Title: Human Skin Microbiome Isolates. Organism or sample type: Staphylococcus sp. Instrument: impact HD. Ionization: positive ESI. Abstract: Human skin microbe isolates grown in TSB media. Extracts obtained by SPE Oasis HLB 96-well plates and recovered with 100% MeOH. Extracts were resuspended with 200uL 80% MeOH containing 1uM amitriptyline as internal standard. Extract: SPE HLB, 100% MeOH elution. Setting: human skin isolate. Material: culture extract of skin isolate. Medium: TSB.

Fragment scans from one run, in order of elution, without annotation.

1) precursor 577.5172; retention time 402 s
577.520 100
575.497 96
575.386 43
83.049 43
121.073 43
95.052 36
111.085 35
239.216 33
183.127 32
133.056 28
223.138 28
109.069 27
97.070 25

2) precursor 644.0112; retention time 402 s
283.249 100
642.425 76
284.252 31
255.216 27
311.281 26
640.586 14
256.217 8
641.600 7
312.283 7
285.255 6
71.048 4

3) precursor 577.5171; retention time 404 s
577.513 100
575.496 39
575.332 24
81.034 23
109.068 21
575.400 20
298.255 18
239.223 18
111.085 18
107.056 17
83.048 17

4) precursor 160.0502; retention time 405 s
130.036 100
160.050 43
132.051 41
143.046 20
117.025 18
115.023 17
142.038 13
131.041 9
158.036 8
120.026 4
118.031 4
144.034 4

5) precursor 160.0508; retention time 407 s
130.036 100
143.046 34
160.050 28
132.052 22
115.023 15
117.025 9
142.039 8
120.028 5
131.043 5

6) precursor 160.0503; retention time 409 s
130.036 100
160.049 45
143.045 35
132.052 31
115.023 27
117.026 22
131.042 14
103.020 11
118.034 7
142.041 6
158.036 6
133.054 5
104.022 4

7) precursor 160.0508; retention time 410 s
130.036 100
143.045 40
160.050 34
117.026 26
115.024 23
132.051 21
131.042 11
158.034 8
120.026 7
142.039 6
116.028 5
103.021 4
91.018 4

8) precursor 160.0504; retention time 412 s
130.036 100
132.052 40
160.050 28
143.045 26
117.026 21
115.022 19
142.037 9
158.035 7
131.041 5
105.035 5
140.021 4
103.022 3
91.019 3

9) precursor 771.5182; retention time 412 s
194.981 100
771.520 13
577.516 12
769.502 5
578.524 5
599.503 5
575.504 4
603.532 4
176.970 3

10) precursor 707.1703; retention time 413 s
707.170 100
563.500 14
357.056 9
355.061 8
223.044 8
299.050 7
356.061 7
564.504 7
361.016 6
565.515 6
358.058 4
284.993 4
301.047 4
359.022 4
286.997 3
300.047 3
224.046 3
431.083 3
373.091 3
360.021 3
225.025 2
566.518 2

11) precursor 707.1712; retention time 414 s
707.171 100
357.058 15
563.503 11
299.050 9
361.016 8
223.044 8
355.060 8
564.503 7
356.060 7
301.047 6
284.995 6
359.022 5
360.021 5
565.516 4
225.027 4
358.059 4
431.083 4
286.994 3
300.049 3
373.088 3
372.091 3
226.028 3

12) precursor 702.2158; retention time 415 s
355.060 100
223.044 51
299.048 47
359.018 43
356.060 41
284.995 40
563.502 36
225.025 29
429.083 25
371.091 22
357.057 22
360.019 19
341.006 16
281.036 13
149.017 13
300.049 13
430.081 13
372.094 13
167.031 11
266.985 11
361.015 10
297.068 9

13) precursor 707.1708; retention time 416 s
707.171 100
563.502 16
357.059 14
356.062 10
301.047 10
299.048 9
564.504 8
355.062 8
223.044 7
361.016 7
359.018 6
284.997 6
565.520 5
286.991 5
225.026 5
360.019 5
300.050 4
285.996 4
358.059 4
281.038 4
224.045 4
343.006 3

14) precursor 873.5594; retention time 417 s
873.560 100
631.331 5
645.347 3
285.231 2
632.333 2
299.244 1
510.452 1
511.463 1
577.528 1
646.359 1
617.319 1

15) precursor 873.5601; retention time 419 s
873.560 100
631.333 5
645.343 4
299.242 2
617.317 2
632.323 1
659.360 1
127.009 1
579.527 1
316.903 1
510.460 1
300.248 1

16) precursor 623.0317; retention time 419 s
540.003 100
623.032 82
477.985 40
558.016 36
475.989 26
393.963 25
455.982 23
413.970 16
415.966 15
331.943 14
351.950 10
541.005 10
289.929 8
457.977 6
287.934 6
395.959 5
269.923 5
333.938 5
353.945 5
373.955 5
290.913 5
125.962 5

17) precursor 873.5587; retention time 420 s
873.559 100
631.332 7
645.344 6
659.357 1
646.359 1
617.314 1
793.500 1

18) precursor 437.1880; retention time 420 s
437.186 100
435.265 12
267.102 6
435.373 6
435.185 5
229.137 4
86.060 4
339.316 4

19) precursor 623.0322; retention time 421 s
540.003 100
623.032 83
477.984 37
558.014 36
475.989 23
393.962 22
455.982 19
415.965 14
413.970 14
331.943 11
351.950 8
541.006 8
289.929 7
353.947 6
457.977 5
373.955 5
269.921 4
287.934 4
395.957 4
291.925 4
125.962 4
329.946 4

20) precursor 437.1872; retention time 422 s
437.187 100
435.213 10
229.139 7
183.129 7
326.196 6
207.082 6
163.051 5

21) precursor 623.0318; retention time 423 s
540.004 100
623.031 80
477.985 36
558.015 32
393.962 24
475.989 23
455.983 21
413.970 16
415.965 15
331.942 13
351.951 8
457.978 8
541.006 8
289.930 8
353.946 5
287.932 5
290.914 5
125.962 5
269.920 4
395.961 4
373.954 4
478.980 4

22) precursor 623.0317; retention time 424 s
540.004 100
623.031 86
477.985 36
558.015 36
475.989 27
393.962 25
455.981 22
413.970 16
415.966 15
331.944 13
289.929 9
541.005 9
351.950 8
457.978 7
353.944 6
290.914 5
373.955 5
269.923 5
395.957 5
478.986 5
311.934 4
125.962 4

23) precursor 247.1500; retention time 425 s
124.057 100
148.060 23
120.051 14
107.028 11
165.089 10
125.060 6
149.061 4
154.050 4
83.025 3
189.090 3

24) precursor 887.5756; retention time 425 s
887.575 100
645.347 8
299.246 2
646.353 2
300.248 1
647.349 1
524.474 1

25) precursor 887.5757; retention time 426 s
887.576 100
645.347 10
646.352 3
299.244 2
300.249 1
647.353 1
524.471 1

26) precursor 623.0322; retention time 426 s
540.005 100
623.032 92
477.984 38
558.015 36
475.989 22
393.964 21
455.983 21
415.967 14
413.970 13
541.005 11
351.951 10
331.943 9
457.978 6
353.947 5
289.930 5
329.947 5
373.955 4
291.926 4
395.960 4
333.938 4

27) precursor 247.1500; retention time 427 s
124.057 100
148.059 22
107.029 11
154.047 11
120.051 10
125.061 7
165.089 7
83.025 4

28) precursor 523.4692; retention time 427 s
523.469 100
95.051 29
109.070 24
123.086 17
207.189 13
81.033 10
137.105 8
225.201 7
97.067 6
283.250 6
96.059 6
521.348 5

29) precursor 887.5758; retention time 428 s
887.575 100
645.348 9
646.347 3
299.246 2
300.247 1
524.468 1
647.352 1

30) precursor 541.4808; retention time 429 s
299.245 100
300.248 18
523.471 15
256.247 10
311.281 9
524.472 7
284.282 6
95.051 6
312.286 5
109.070 5
243.214 4
85.065 4
137.105 4
283.249 4
207.190 3

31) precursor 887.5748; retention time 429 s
887.575 100
645.347 10
646.353 3
299.245 1
647.355 1
524.475 1
300.250 1
523.476 1

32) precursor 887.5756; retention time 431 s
887.576 100
645.346 9
646.351 3
299.245 2
300.249 1
647.347 1
524.473 1
631.328 1

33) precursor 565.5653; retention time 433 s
310.298 100
282.265 89
311.301 25
299.293 19
283.267 18
281.281 16
327.324 15
309.313 13
300.295 4
565.564 4
312.307 4
328.327 4
284.278 3

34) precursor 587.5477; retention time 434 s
587.547 100
558.017 3
181.061 1
585.459 1
475.986 1
437.195 1
531.245 1
393.967 1

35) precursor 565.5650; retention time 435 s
310.298 100
282.265 96
283.270 23
311.302 19
281.282 18
309.313 17
327.324 15
299.292 15
300.294 7
328.326 6
284.275 5
565.563 4
312.316 3

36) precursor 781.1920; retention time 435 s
781.190 100
355.060 24
357.059 19
356.061 17
299.048 16
223.045 11
300.050 11
359.019 10
301.046 10
361.015 9
360.020 9
284.996 8
194.980 8
372.091 6
358.058 6
371.091 6
430.086 5
281.037 5
224.046 4
431.078 4
282.036 4
373.090 4

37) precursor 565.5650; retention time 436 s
310.299 100
282.265 93
299.293 20
311.300 18
327.326 17
283.268 17
309.313 16
281.280 15
328.327 5
300.297 4
565.566 4
284.280 4

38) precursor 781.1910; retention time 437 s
781.192 100
355.061 24
223.044 21
356.059 21
357.058 19
299.050 15
194.982 12
359.020 12
301.046 11
300.049 10
284.995 10
361.017 9
360.026 8
105.037 7
371.093 7
224.047 6
358.055 6
372.093 6
285.996 5
431.081 5
281.034 5
225.021 5

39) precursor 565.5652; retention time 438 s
310.298 100
282.264 89
283.268 24
299.293 23
311.301 23
327.325 20
281.281 16
309.314 13
284.281 6
328.324 4
300.297 3
565.559 3
312.309 3

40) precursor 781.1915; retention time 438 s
781.187 100
194.981 30
355.062 22
357.063 21
356.061 17
223.044 14
284.995 13
198.954 13
105.037 12
361.018 12
299.050 10
779.483 10
122.066 10
607.389 9
360.017 9
359.020 8
373.087 8
431.076 8
149.021 7
286.994 7
302.053 7
301.044 7

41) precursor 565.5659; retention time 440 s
310.299 100
282.265 81
311.301 26
309.313 19
327.325 18
299.292 17
281.283 16
283.267 13
284.276 5
300.295 5
312.310 4
328.328 4
563.501 3

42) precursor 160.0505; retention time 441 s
130.036 100
160.050 31
115.023 25
143.046 22
132.052 22
117.027 15
131.040 8
142.038 5
103.020 5
116.023 5
118.032 4
144.051 4

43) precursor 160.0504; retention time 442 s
130.036 100
115.023 32
160.050 29
143.046 26
132.052 24
117.027 19
131.041 12
103.020 7
158.034 7
142.036 5
120.026 5
105.037 4

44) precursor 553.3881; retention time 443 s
313.170 100
299.244 66
550.626 58
313.261 54
553.387 41
314.169 26
551.635 22
537.483 17
300.246 13
229.135 10
109.069 9
239.222 9
360.182 9
315.168 8
95.053 8
111.085 7
551.357 7
326.195 7
283.248 7
551.507 7
71.047 6
263.184 6

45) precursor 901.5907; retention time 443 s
901.591 100
645.344 7
659.364 2
646.351 2
347.083 1
647.366 1
300.254 1
538.499 1
314.270 1
365.100 1

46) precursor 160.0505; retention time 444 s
130.036 100
143.045 29
115.022 28
117.027 21
160.050 19
132.052 14
131.042 12
142.037 4
129.030 4
158.035 3

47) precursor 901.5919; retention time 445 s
901.591 100
645.349 6
659.361 3
646.346 3
569.382 2
631.334 2
299.256 2
440.248 1
537.499 1
779.479 1

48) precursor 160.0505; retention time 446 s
130.036 100
143.045 33
132.052 31
160.051 26
115.024 22
117.028 18
142.036 6
116.028 4
120.021 4
158.037 3

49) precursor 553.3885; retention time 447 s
313.168 100
550.629 60
553.387 39
551.626 37
314.170 29
313.265 28
299.242 23
229.134 21
326.198 17
200.119 11
285.233 10
551.511 9
551.261 9
264.182 8
315.170 8
537.481 8
123.086 7
245.095 7
219.089 6
197.055 6
284.801 5
190.878 5

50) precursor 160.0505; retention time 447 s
130.036 100
143.046 35
160.050 28
115.022 24
132.052 23
117.026 12
142.038 7
131.042 7
118.034 4
103.020 4
144.049 4
141.031 3

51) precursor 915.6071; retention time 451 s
915.608 100
645.348 6
673.382 3
646.350 2
674.382 1
300.248 1
194.979 1
327.282 1
552.500 1
553.512 1
299.248 1
551.499 1
647.344 1

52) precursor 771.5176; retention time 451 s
194.981 100
577.518 12
771.520 11
578.519 5
599.500 4
195.984 4
603.535 3

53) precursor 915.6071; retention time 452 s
915.606 100
645.346 8
673.378 3
646.348 2
674.383 1
300.254 1
299.244 1
552.500 1
327.279 1
328.281 1
551.498 1
647.350 1

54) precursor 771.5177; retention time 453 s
194.981 100
771.516 12
577.519 12
578.521 6
599.501 4
195.987 4

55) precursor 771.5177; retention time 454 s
194.981 100
577.517 13
771.520 12
578.521 8
599.500 6
195.985 5

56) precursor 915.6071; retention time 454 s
915.605 100
645.345 8
673.379 3
674.380 2
551.498 2
299.246 2
646.345 1
855.205 1
225.203 1
647.346 1

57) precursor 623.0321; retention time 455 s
540.004 100
623.032 84
477.985 38
558.014 37
393.962 27
475.989 26
455.982 24
413.970 17
331.944 15
415.965 14
541.005 12
351.950 9
289.929 8
457.978 7
353.945 7
269.921 5
329.948 5
395.959 5
290.913 5
311.934 5
391.966 4
274.917 4

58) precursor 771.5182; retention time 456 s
194.982 100
577.518 14
771.516 14
578.519 7
599.496 6
195.986 5
579.523 4
176.968 3

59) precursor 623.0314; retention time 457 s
540.003 100
623.032 85
477.986 41
558.015 35
475.990 24
393.963 23
455.982 18
415.966 15
413.969 15
331.943 12
541.006 10
351.950 8
289.930 6
457.978 6
395.959 5
353.945 5
373.955 5
291.926 5
287.935 5
333.938 4
290.912 4
329.947 4

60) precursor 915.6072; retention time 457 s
915.607 100
645.350 7
673.374 4
646.344 4
194.979 2
855.202 2
674.384 2
745.492 1
552.532 1
551.506 1
